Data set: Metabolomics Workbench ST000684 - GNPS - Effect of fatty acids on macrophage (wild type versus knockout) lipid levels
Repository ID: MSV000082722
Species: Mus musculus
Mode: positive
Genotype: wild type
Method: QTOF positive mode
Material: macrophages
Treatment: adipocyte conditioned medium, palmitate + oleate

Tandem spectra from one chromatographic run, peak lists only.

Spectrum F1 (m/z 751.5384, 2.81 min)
tall, 33-100%: 751.5410	659.4919 | medium, 8-33%: 321.2113	395.2532	677.4958 | short, 0-8%: 487.2957	413.2675	379.2853	733.5443	395.0993	381.2832	395.2956	395.3275	691.4810	395.7491	184.0799	413.2450	573.3957

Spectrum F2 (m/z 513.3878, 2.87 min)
tall, 33-100%: 513.3894 | medium, 8-33%: 504.8763	505.3773 | short, 0-8%: 328.2035	321.2072	133.0853	455.2665	327.1956	177.1143	453.2057	384.2332	379.1731	89.0588	496.3827	392.7466	478.3743	59.0631	313.3176

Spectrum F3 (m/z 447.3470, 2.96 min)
tall, 33-100%: 447.3494	438.8331 | medium, 8-33%: 59.0616	379.2896	318.1970 | short, 0-8%: 364.2209	430.3251	398.3328	302.1184	149.0210	379.2801	133.0879	406.2949	221.1446	89.0631	177.1078	385.3114	365.1282

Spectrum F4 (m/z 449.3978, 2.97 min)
tall, 33-100%: 59.0625	449.3926 | short, 0-8%: 389.3264	431.2867	171.1167	431.3870	431.3736	171.1472

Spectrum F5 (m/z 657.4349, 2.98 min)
tall, 33-100%: 301.1422	379.2853 | short, 0-8%: 640.4672	414.3159	59.0626	463.2141	639.4868

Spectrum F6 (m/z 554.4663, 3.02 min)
tall, 33-100%: 371.1012	355.0693 | medium, 8-33%: 223.0632	281.0517	266.9987	537.4376	537.1448	207.0308 | short, 0-8%: 519.1382	297.0848	536.4291	494.3681	429.0876	477.3841	494.2426	519.1591	372.0982	356.0639

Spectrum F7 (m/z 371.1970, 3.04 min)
tall, 33-100%: 326.3322	371.1981	59.0625	325.3258 | medium, 8-33%: 88.1131	354.2977	324.3225	326.2961	111.0461	354.3470	326.9314	129.0533 | short, 0-8%: 335.2802	268.9736	253.2823	89.1142	354.3705	353.3218

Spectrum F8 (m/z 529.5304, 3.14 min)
tall, 33-100%: 256.2636	529.5315

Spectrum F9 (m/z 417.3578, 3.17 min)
tall, 33-100%: 399.3273	273.2236 | medium, 8-33%: 400.3534	381.3265	147.1178	255.2279 | short, 0-8%: 129.0571	382.3319	400.3105	59.0653	381.3042	367.3321	159.1164	357.1539	101.0615	97.0998	149.1352	255.2113

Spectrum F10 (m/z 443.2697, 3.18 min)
tall, 33-100%: 323.2270	443.2652	309.2119 | medium, 8-33%: 425.3760	383.2524 | short, 0-8%: 256.2651	378.3740	123.1186	322.3094

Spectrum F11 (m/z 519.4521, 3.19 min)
tall, 33-100%: 475.3776	519.4539 | medium, 8-33%: 382.2996	442.3279	502.3969	159.0622 | short, 0-8%: 59.0632	501.3539	160.0685	463.3094	473.8697	266.2547	365.3614	491.3554

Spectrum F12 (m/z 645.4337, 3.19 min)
tall, 33-100%: 301.1411 | medium, 8-33%: 367.2789 | short, 0-8%: 585.3961	610.4739	301.0688	470.3511

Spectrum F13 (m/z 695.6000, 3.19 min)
tall, 33-100%: 351.3091	695.5961 | medium, 8-33%: 580.5380 | short, 0-8%: 350.3069

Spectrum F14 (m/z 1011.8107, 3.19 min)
tall, 33-100%: 1011.8121	667.5206 | medium, 8-33%: 727.5381 | short, 0-8%: 309.2111	635.4961	653.5057	383.2477

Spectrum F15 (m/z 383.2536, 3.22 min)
tall, 33-100%: 323.2253	383.2541 | short, 0-8%: 301.1372

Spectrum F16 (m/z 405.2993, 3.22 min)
tall, 33-100%: 405.2983	323.2240 | short, 0-8%: 364.2516	345.2222

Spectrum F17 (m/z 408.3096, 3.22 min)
tall, 33-100%: 408.3070	149.0223	250.1782	221.1751	391.2849 | medium, 8-33%: 266.1717	362.3001	167.0338	220.1685 | short, 0-8%: 391.3449	279.1570	206.1528	81.0189	307.2455	195.1204	367.2883	222.1862	294.1721

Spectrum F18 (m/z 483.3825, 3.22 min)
tall, 33-100%: 483.3788 | medium, 8-33%: 270.2800 | short, 0-8%: 323.2234	382.2639	423.3487	341.1981	442.3350	423.2659	382.2002	423.2246	382.2266	442.3169	59.0627	447.3820	465.4369	465.3669	448.3708	367.2855

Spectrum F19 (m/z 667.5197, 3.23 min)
tall, 33-100%: 667.5194	607.4960 | medium, 8-33%: 323.2257	552.5059	309.2122 | short, 0-8%: 383.2517	323.3103	607.3900	649.4706	551.4745

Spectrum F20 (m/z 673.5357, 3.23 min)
tall, 33-100%: 329.2418	673.5298 | medium, 8-33%: 367.2818	613.5010 | short, 0-8%: 389.2617	400.2436	484.3748	638.4808

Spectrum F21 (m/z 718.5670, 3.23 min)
tall, 33-100%: 603.5356 | medium, 8-33%: 184.0726	640.4002 | short, 0-8%: 658.4855	185.0749	339.2832	329.2395	683.5429	658.4378	417.2420	598.5222	658.5242	701.4655	701.5186	440.3599	391.3085	330.2322

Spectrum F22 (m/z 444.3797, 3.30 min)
tall, 33-100%: 444.3782 | medium, 8-33%: 59.0626	324.2286 | short, 0-8%: 323.2310	427.3810	409.3772	384.2513	426.3776	409.3264	185.1180	427.3476	377.3416	427.3232	399.3237	363.2839	335.3069	121.1016	403.3205

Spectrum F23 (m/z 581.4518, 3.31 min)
tall, 33-100%: 581.4554 | medium, 8-33%: 302.1432	301.1422	303.1470	59.0623 | short, 0-8%: 385.8329	393.3074	521.2620	521.2958	564.4525	339.2861	408.3047	564.3971	521.3486	521.3808	494.2370	88.1194	461.1844

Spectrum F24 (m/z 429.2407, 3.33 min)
tall, 33-100%: 429.2371	59.0626 | short, 0-8%: 383.3140	88.1146	411.3673	295.1996	149.1338	362.3155	361.3087	412.3470	383.3596

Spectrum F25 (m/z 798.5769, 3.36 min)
tall, 33-100%: 408.2927	391.2837 | medium, 8-33%: 149.0227 | short, 0-8%: 136.0427	279.1595	167.0339	780.5270	273.2592

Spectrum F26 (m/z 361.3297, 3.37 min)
tall, 33-100%: 301.1393	163.0733	164.0793 | medium, 8-33%: 344.3239	302.1412	361.3261	344.1504	344.2185	105.0330	240.9844	301.2148 | short, 0-8%: 344.1811	59.0639	69.0739	106.0314	343.3667	319.2297	301.0739

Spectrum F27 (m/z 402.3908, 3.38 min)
tall, 33-100%: 402.3954 | medium, 8-33%: 340.3601 | short, 0-8%: 384.3340	385.3306	367.3207	384.3789	318.2886	366.3488	111.0441	349.3121	385.3087	385.3610	133.0985	88.1141	283.2477	129.0500	316.2773	102.0950

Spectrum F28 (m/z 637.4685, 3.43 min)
tall, 33-100%: 637.4686 | medium, 8-33%: 628.9533 | short, 0-8%: 629.4576	133.0850	177.1117	89.0598	221.1386	341.3378	502.8158	359.3674	385.3621	577.3295	358.3674	265.1666	577.3749	297.3163	635.9370	309.1971

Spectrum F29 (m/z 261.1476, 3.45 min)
tall, 33-100%: 98.9760 | medium, 8-33%: 141.0052	159.9973	140.0016	141.0414	244.1921	158.9921	159.0349	99.9743	89.0625	244.1800	226.1960	99.9798	200.0304	200.0609	184.1037	158.9998	82.9957

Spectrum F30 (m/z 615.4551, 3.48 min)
tall, 33-100%: 615.4534 | medium, 8-33%: 606.9408 | short, 0-8%: 607.4433	133.0854	177.1132	89.0614	480.8070	341.3439	221.1381	385.3684	591.3557	440.3510	199.1247	598.4285	397.2437	265.1650	555.2482	413.2692

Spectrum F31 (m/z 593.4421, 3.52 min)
tall, 33-100%: 593.4418 | medium, 8-33%: 584.9286 | short, 0-8%: 585.4282	133.0851	177.1111	89.0613	221.1360	458.7869	585.4598	385.3584	265.1675	533.3231	355.7908	341.3359	253.2872	576.4167	561.4489	295.6861

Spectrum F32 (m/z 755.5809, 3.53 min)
tall, 33-100%: 413.2663	755.5799 | medium, 8-33%: 365.3023 | short, 0-8%: 365.1382

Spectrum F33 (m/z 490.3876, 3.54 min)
tall, 33-100%: 100.1123	455.3453 | medium, 8-33%: 473.2823	317.0980	301.1346	83.0882 | short, 0-8%: 378.1447	473.4100	386.3041	299.2589	274.1172	473.2488	472.3925	455.2132	212.1234	99.0910	185.1458	211.1005

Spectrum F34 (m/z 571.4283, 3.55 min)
tall, 33-100%: 571.4287 | medium, 8-33%: 562.9165 | short, 0-8%: 133.0856	413.2633	563.4179	177.1127	89.0604	436.7845	221.1405	341.3472	547.3527	428.2745	265.1650	309.1839	385.3606	59.0625	554.4335	569.6101

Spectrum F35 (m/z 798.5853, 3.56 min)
tall, 33-100%: 391.2843 | medium, 8-33%: 149.0228 | short, 0-8%: 279.1581	167.0336	408.3090	261.1483	780.5193

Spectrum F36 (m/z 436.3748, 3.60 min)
tall, 33-100%: 419.3598	391.2844	383.3310	401.3419	149.0228	365.3205 | medium, 8-33%: 279.1609	377.1295	167.0330	344.3016 | short, 0-8%: 261.1488	261.0441	418.3459	157.1004	362.3097	355.3324	325.2882	343.2980

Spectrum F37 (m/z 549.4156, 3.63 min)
tall, 33-100%: 549.4163 | medium, 8-33%: 540.9018	541.4045 | short, 0-8%: 489.2585	133.0850	177.1110	89.0597	317.1070	414.7563	221.1390	532.3875	406.2454	341.3396	503.3043	271.1169	204.9793	385.3668	265.1667

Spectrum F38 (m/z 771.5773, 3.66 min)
tall, 33-100%: 413.2669 | medium, 8-33%: 771.5687 | short, 0-8%: 381.2974

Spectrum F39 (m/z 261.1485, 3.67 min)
tall, 33-100%: 98.9755	99.9781	244.1301 | medium, 8-33%: 158.9982	140.0047	201.0185	201.0695	159.0360	160.0009	160.0375	140.9599	141.0119	244.2028 | short, 0-8%: 226.1862	220.0565	145.0699

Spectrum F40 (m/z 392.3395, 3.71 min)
tall, 33-100%: 149.0230	150.0264 | medium, 8-33%: 167.0336 | short, 0-8%: 280.1623	168.0367	279.1597	71.0864	113.1326	57.0723	262.1513

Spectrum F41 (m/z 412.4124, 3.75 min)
tall, 33-100%: 395.3886 | medium, 8-33%: 412.4100	377.3500 | short, 0-8%: 151.1501	301.1458	59.0646	191.1766	395.3401	123.1172	356.2396	109.1037	69.0711	83.0853

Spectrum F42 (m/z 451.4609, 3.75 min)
tall, 33-100%: 451.4620 | medium, 8-33%: 59.0624 | short, 0-8%: 60.0647	123.1168	60.0849	378.3676	434.3832	434.4259	84.0791	449.8639	392.2827	312.3186	173.0753	434.3670	434.4494	433.3704	88.1175	58.0662

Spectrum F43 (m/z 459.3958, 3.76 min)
tall, 33-100%: 459.3954	59.0626 | medium, 8-33%: 69.0454	301.1418	424.3398 | short, 0-8%: 442.3175	442.3590	399.3288	353.8664	401.3301	398.3019	424.3868	88.1161	293.1580	399.2884	382.3636	353.3338	149.0216

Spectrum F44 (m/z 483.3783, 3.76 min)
tall, 33-100%: 423.3230	483.3775	474.8622 | medium, 8-33%: 349.2382	475.3656	177.1111	270.2792 | short, 0-8%: 133.0841	340.2089	89.0616	442.3386	459.2732	466.3401	466.3619	465.4466	424.3141	466.8586

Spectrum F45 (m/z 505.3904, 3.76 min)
tall, 33-100%: 505.3871 | medium, 8-33%: 496.8734	341.3340 | short, 0-8%: 432.3781	177.1118	496.8909	488.3785	362.7263	497.3734	133.0857	89.0592	470.3253	385.3584	362.2412	488.4428	473.3881	221.1392	59.0626

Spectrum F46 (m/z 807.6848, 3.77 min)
tall, 33-100%: 807.6815 | medium, 8-33%: 407.3502	407.3142 | short, 0-8%: 417.3750	789.5132	406.3535	622.4811	790.5886	425.3643	687.4209	184.0733	414.2657	790.5211	764.4375	747.4778	425.3412	339.2903	790.4755

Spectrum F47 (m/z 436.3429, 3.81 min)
tall, 33-100%: 436.3440	391.2832	149.0233 | medium, 8-33%: 419.3758 | short, 0-8%: 167.0337	279.1587	377.1248	383.3270	401.3376	261.0449	261.1491	113.1350	365.3209	395.0960	419.3297	71.0886	217.0530	376.2641

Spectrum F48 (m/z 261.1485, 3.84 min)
tall, 33-100%: 98.9753 | medium, 8-33%: 139.9974	159.0317	160.0365	99.9791	141.0062	158.9985	201.0615	261.1495	202.0484	160.0093	119.0885	201.0262	191.0964 | short, 0-8%: 178.0723	220.0668	219.1260	159.9651

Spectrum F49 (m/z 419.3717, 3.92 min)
tall, 33-100%: 419.3689	383.3313 | medium, 8-33%: 365.3199	401.3424	149.0226 | short, 0-8%: 384.3241	355.3363	402.3509	167.0912	131.0701	71.0869	75.0459	149.0807	159.1173	336.1718	157.1012	85.1020	275.1640

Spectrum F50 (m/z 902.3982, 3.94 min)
tall, 33-100%: 885.3676 | medium, 8-33%: 886.3677	767.2891	902.3947	807.3214 | short, 0-8%: 887.3185	689.2427	649.2117	729.2744	882.5437

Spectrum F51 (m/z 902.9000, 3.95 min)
tall, 33-100%: 886.3704	885.3677 | medium, 8-33%: 887.3730	768.2935 | short, 0-8%: 808.3255	767.2908	807.3215	902.8981	689.2424	690.2466	649.2112	650.2148

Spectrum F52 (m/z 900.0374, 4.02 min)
tall, 33-100%: 892.3860	891.3807 | medium, 8-33%: 885.3696	885.4089	893.3975	885.3423 | short, 0-8%: 623.5078	893.3410	184.0732	892.4511

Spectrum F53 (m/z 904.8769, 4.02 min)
tall, 33-100%: 888.3793	887.3774 | medium, 8-33%: 885.3712	886.3738 | short, 0-8%: 904.8763	769.2961	770.3028	810.3333	809.3292	889.3808	768.2929

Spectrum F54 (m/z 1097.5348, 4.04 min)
tall, 33-100%: 885.3683 | medium, 8-33%: 886.3652	902.3942 | short, 0-8%: 903.3992	902.8978	391.2849	767.2924	807.3220

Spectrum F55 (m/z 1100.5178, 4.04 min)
tall, 33-100%: 907.3514	885.3665	886.3689	908.3528	1100.5015 | medium, 8-33%: 905.3796	887.3749	903.4043	909.3591 | short, 0-8%: 905.8739	902.4078	904.8795	902.3696	807.3267	391.2914	904.3978	767.2972	768.2918

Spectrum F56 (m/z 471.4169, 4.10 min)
tall, 33-100%: 453.4080	471.4154 | medium, 8-33%: 413.2635	284.2965	123.1160	350.3429 | short, 0-8%: 406.4100	84.0815	301.1550

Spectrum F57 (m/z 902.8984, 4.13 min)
tall, 33-100%: 886.3727 | medium, 8-33%: 885.3672 | short, 0-8%: 768.2932	808.3224	767.2910

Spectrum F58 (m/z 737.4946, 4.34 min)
tall, 33-100%: 737.5049	311.2589	312.2617 | medium, 8-33%: 720.4921 | short, 0-8%: 702.4874	677.4545	719.5056	184.0730	702.4561	59.0626	684.4804	596.4675	393.3069	548.5075	735.1724	548.4794

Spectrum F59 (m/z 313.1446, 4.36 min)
tall, 33-100%: 149.0223	91.0544	313.1425 | medium, 8-33%: 205.0834 | short, 0-8%: 239.0734	65.0409	212.1298	263.2437

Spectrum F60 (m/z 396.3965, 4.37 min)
tall, 33-100%: 396.3920	59.0634 | medium, 8-33%: 354.3003	379.3600	338.3495	312.1880 | short, 0-8%: 118.1258	379.3400	354.3203	326.3144	310.3185	269.1526	368.3402	95.0873	314.2864	97.1041	361.2141	125.0648

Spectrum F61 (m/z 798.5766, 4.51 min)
tall, 33-100%: 391.2828 | medium, 8-33%: 780.5458	149.0227	184.0721 | short, 0-8%: 279.1617	615.4919	167.0335	325.2758	261.1472	359.2576	408.3148	521.4591	657.5125	781.5258	113.1328	739.4863

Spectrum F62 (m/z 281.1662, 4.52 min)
tall, 33-100%: 151.0286	150.0260	149.0221 | medium, 8-33%: 281.1655	207.0908	206.0909 | short, 0-8%: 121.0278	205.0831	123.0336	122.0318	198.1588

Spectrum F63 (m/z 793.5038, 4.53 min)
tall, 33-100%: 311.2565	793.5084	385.2753 | short, 0-8%: 293.2318	775.5003	515.4708	652.4908	621.4957	775.4764	339.2859	621.4698

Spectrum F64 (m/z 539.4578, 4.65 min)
tall, 33-100%: 539.4610	97.0767 | medium, 8-33%: 261.1121	522.1127	282.0564 | short, 0-8%: 223.0589	88.1148	59.0606	522.1428	504.0829

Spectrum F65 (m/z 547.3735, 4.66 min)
tall, 33-100%: 465.3717 | medium, 8-33%: 547.3779 | short, 0-8%: 210.1823	456.3886

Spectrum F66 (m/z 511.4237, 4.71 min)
tall, 33-100%: 511.4283 | medium, 8-33%: 69.0467	293.1944	444.1946	494.4337	494.2319	429.2321 | short, 0-8%: 287.1016	476.2473	59.0626	429.2533	233.0795	161.1298	476.2213	325.2187	476.4293	97.0736

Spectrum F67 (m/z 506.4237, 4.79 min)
tall, 33-100%: 506.4176	88.1132	433.3839 | medium, 8-33%: 377.1931	432.3814	367.3479	123.1166 | short, 0-8%: 489.3056	124.1202	367.3304	321.1182	471.3699	453.3284

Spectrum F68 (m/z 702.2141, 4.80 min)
tall, 33-100%: 702.2166	184.0729	355.0703	371.1031 | medium, 8-33%: 429.0906	445.1186	341.0189	281.0536	667.1792	266.9987	223.0648 | short, 0-8%: 297.0825	667.2025	519.1439	684.5111	651.1361	391.2788	315.0805

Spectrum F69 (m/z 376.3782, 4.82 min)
tall, 33-100%: 359.3543	376.3789 | medium, 8-33%: 256.9637	256.2560	359.3141	107.0712 | short, 0-8%: 341.2993	89.0617	71.0881	184.0731	341.3223	57.0717	285.2819	69.0713

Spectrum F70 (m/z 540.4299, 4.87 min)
tall, 33-100%: 540.4355	523.4013 | medium, 8-33%: 191.1072	253.1035	165.0909	271.1168	235.0967	522.4138	210.1462 | short, 0-8%: 505.4609	211.0997	189.0959	207.1032	217.0853	209.1313	523.4756	313.2736	88.1142

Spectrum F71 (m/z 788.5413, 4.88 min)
tall, 33-100%: 788.5334	339.2894 | medium, 8-33%: 771.5245	335.2596	363.2901	311.2591	337.2738	603.5402 | short, 0-8%: 753.5033	184.0744	647.5173	599.4994	770.5487	770.6030	756.5632	647.4912	603.5667	399.2582

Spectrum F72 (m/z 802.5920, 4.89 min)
tall, 33-100%: 802.5881 | medium, 8-33%: 784.5795	184.0726 | short, 0-8%: 617.5074	766.5148	661.5477	178.1205	362.2738	326.2780	413.2589

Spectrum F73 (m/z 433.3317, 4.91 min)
tall, 33-100%: 433.3364	149.0233 | medium, 8-33%: 416.2154	416.2372	293.1774	85.1038 | short, 0-8%: 71.0874	307.1855	261.9652	119.0884	167.0352	275.1609	141.1676	416.2830	155.1182	127.1471	57.0709	135.0793

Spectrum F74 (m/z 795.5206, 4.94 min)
tall, 33-100%: 795.5305	517.4742 | medium, 8-33%: 339.2905	737.5098	359.2583	610.4963	313.2736	311.2592	387.2883 | short, 0-8%: 385.2751	337.2718	777.5448	413.2660	777.5048	623.4952	736.4645	623.5226	737.4451
